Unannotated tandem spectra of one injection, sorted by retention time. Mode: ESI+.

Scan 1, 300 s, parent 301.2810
240.2265 : 100 / 241.2285 : 29 / 183.1662 : 13 / 95.0737 : 9
294.0999 : 7 / 157.0399 : 6 / 81.0559 : 6 / 273.1455 : 6
105.0546 : 5 / 123.1062 : 5 / 85.0867 : 5 / 124.0266 : 5
225.2584 : 5 / 241.2567 : 5 / 115.9696 : 5 / 109.0867 : 4
113.0466 : 4 / 258.1262 : 4 / 165.1516 : 4 / 182.8120 : 4
115.9868 : 3 / 184.1576 : 3 / 202.0862 : 3 / 210.9189 : 3

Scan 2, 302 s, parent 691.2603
691.2615 : 100 / 673.2525 : 24 / 659.2321 : 15 / 660.2472 : 14
662.2402 : 12 / 674.2554 : 12 / 134.0773 : 11 / 641.2344 : 10
285.1585 : 10 / 573.2014 : 10 / 422.9636 : 10 / 452.2351 : 10
634.2214 : 10 / 250.7916 : 10 / 427.8469 : 9 / 513.2654 : 9
355.1919 : 9 / 614.2462 : 9 / 450.2125 : 9 / 514.1845 : 9
539.1285 : 9 / 574.2489 : 9 / 661.2491 : 9 / 308.7534 : 9
601.1281 : 9 / 82.9301 : 9 / 527.9750 : 9 / 538.1544 : 9

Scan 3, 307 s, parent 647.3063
350.0356 : 100 / 368.0483 : 93 / 332.0230 : 39 / 270.0723 : 28
262.2448 : 24 / 262.2706 : 21 / 311.8418 : 20 / 214.8869 : 19
239.1707 : 18 / 360.7884 : 17 / 414.0491 : 17 / 252.0556 : 16
365.1400 : 16 / 417.9008 : 16 / 187.0917 : 16 / 263.2487 : 16
369.0485 : 16 / 147.1095 : 15 / 133.0891 : 15 / 314.0115 : 15
595.2932 : 15 / 108.0116 : 14 / 350.0886 : 14 / 355.2704 : 14
200.0480 : 14 / 569.1484 : 14 / 595.2398 : 14 / 554.5979 : 13

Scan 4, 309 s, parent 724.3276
445.0690 : 100 / 427.0602 : 43 / 283.0142 : 18 / 428.0586 : 16
724.3257 : 15 / 446.0768 : 15 / 226.9474 : 11 / 262.2468 : 10
264.9968 : 9 / 706.3278 : 8 / 184.9849 : 8 / 350.9216 : 8
500.9951 : 8 / 706.2556 : 7 / 368.8915 : 7 / 348.0959 : 7
349.1039 : 7 / 405.9989 : 7 / 450.1872 : 7 / 349.9568 : 6
446.7226 : 6 / 518.9465 : 6 / 429.0731 : 6 / 256.8089 : 6
322.7945 : 6 / 549.0320 : 6 / 686.2607 : 6 / 283.0508 : 6

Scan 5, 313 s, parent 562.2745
283.0145 : 100 / 203.0448 : 22 / 265.0050 : 16 / 284.0174 : 16
302.2473 : 9 / 303.2412 : 8 / 379.9618 : 7 / 478.8032 : 7
315.9628 : 6 / 320.7155 : 6 / 91.0407 : 6 / 184.0638 : 6
528.2394 : 6 / 262.2500 : 6 / 351.1683 : 6 / 120.9725 : 5
166.0624 : 5 / 185.0318 : 5 / 266.0099 : 5 / 104.0991 : 5
357.8494 : 5 / 400.8482 : 5 / 488.8161 : 5 / 120.9528 : 5
457.0120 : 5 / 312.1123 : 5 / 282.9605 : 5 / 323.1588 : 5

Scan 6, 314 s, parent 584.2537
404.1897 : 100 / 405.1966 : 28 / 286.9847 : 21 / 124.9265 : 9
342.2184 : 9 / 305.0155 : 9 / 215.0473 : 9 / 584.2473 : 9
455.1016 : 8 / 97.0322 : 8 / 194.1759 : 8 / 238.9004 : 8
406.2072 : 8 / 386.1909 : 8 / 166.9654 : 8 / 395.8451 : 8
306.2713 : 7 / 274.2473 : 7 / 358.4438 : 7 / 337.0820 : 7
459.7060 : 7 / 238.1052 : 7 / 287.9881 : 7 / 478.7901 : 7
522.9938 : 7 / 166.0009 : 7 / 395.0149 : 7 / 329.2950 : 6

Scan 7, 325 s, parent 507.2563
507.2547 : 100 / 285.0480 : 14 / 113.0467 : 12 / 295.7971 : 11
463.2638 : 10 / 121.0907 : 10 / 293.1737 : 10 / 267.1729 : 9
468.8255 : 9 / 129.0675 : 9 / 359.2162 : 9 / 440.2009 : 9
147.0736 : 9 / 214.1652 : 9 / 353.1048 : 8 / 368.9720 : 8
423.8640 : 8 / 314.8158 : 8 / 231.1688 : 8 / 450.8501 : 8
469.7600 : 8 / 367.2176 : 8 / 365.0418 : 8 / 318.7502 : 7
428.2051 : 7 / 177.9396 : 7 / 261.1054 : 7 / 255.9211 : 7

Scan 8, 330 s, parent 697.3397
697.3394 : 100 / 533.6628 : 6 / 535.2841 : 6 / 105.0547 : 5
276.1171 : 5 / 391.2468 : 5 / 93.0550 : 5 / 281.2643 : 5
163.0506 : 5 / 259.1941 : 5 / 248.9909 : 5 / 120.0710 : 5
389.7383 : 5 / 353.2613 : 4 / 218.2015 : 4 / 280.2531 : 4
287.1627 : 4 / 399.2021 : 4 / 695.3311 : 4 / 118.0708 : 4
260.2000 : 4 / 430.6887 : 4 / 578.0660 : 4 / 347.9163 : 4
399.0472 : 4 / 558.1618 : 4 / 237.2317 : 4 / 436.6748 : 4

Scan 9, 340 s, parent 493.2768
91.0433 : 100 / 236.1417 : 86 / 81.0559 : 62 / 184.0648 : 61
121.0380 : 61 / 143.0769 : 57 / 480.9540 : 56 / 99.0677 : 53
104.0949 : 53 / 120.0753 : 53 / 475.2946 : 51 / 95.0719 : 50
161.1269 : 50 / 421.1703 : 50 / 391.0932 : 50 / 144.0919 : 49
204.1175 : 49 / 220.1025 : 49 / 100.0994 : 46 / 436.3048 : 46
490.3288 : 46 / 213.1506 : 45 / 105.0587 : 43 / 145.0862 : 43
250.8134 : 43 / 353.0854 : 43 / 127.0291 : 42 / 257.0668 : 42

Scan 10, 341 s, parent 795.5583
795.5635 : 100 / 509.2703 : 21 / 510.2725 : 20 / 192.0377 : 13
294.2875 : 13 / 308.1180 : 12 / 155.0593 : 12 / 366.7298 : 11
259.1142 : 11 / 408.8639 : 11 / 777.0294 : 10 / 509.3685 : 10
577.7269 : 10 / 555.1134 : 10 / 599.0000 : 10 / 272.2855 : 9
421.8033 : 9 / 778.1988 : 9 / 492.2459 : 9 / 721.3173 : 9
779.5358 : 9 / 534.7059 : 9 / 583.1992 : 9 / 375.1797 : 8
420.1433 : 8 / 699.4045 : 8 / 720.1325 : 8 / 704.5239 : 8

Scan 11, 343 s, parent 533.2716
533.2710 : 100 / 185.0460 : 5 / 122.0970 : 3 / 103.0430 : 3
156.0551 : 3 / 108.0366 : 3 / 203.0797 : 3 / 146.0940 : 3
210.0972 : 3 / 259.0761 : 3 / 261.2308 : 3 / 257.1757 : 3
495.7680 : 3 / 91.0389 : 3 / 191.1299 : 3 / 256.8698 : 3
118.0602 : 3 / 487.5606 : 3 / 175.1424 : 2 / 371.2189 : 2
132.0936 : 2 / 279.1815 : 2 / 149.0112 : 2 / 419.3212 : 2
484.5760 : 2 / 525.2291 : 2 / 216.1715 : 2 / 217.1782 : 2

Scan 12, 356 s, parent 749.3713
749.3713 : 100 / 587.3228 : 4 / 294.2243 : 4 / 176.1408 : 3
266.1957 : 3 / 432.6977 : 3 / 607.0697 : 3 / 615.2570 : 3
384.7315 : 3 / 672.6079 : 3 / 485.0352 : 3 / 588.3148 : 3
109.0992 : 3 / 133.0916 : 3 / 237.1523 : 3 / 511.6727 : 3
269.2141 : 3 / 443.2340 : 3 / 571.0858 : 3 / 289.1742 : 2
302.1456 : 2 / 575.0833 : 2 / 200.1429 : 2 / 511.1062 : 2
549.7127 : 2 / 609.0795 : 2 / 693.6759 : 2 / 121.0885 : 2

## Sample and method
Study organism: Porites
Acquired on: maXis
Study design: Metabolomics of coral and algal interface samples, with Porites coral listed as the organism. Blanks and pooled QC runs are included.
Run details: method: maXis QTOF
Dataset: Coral Interface Metabolomics
Tags: Coral
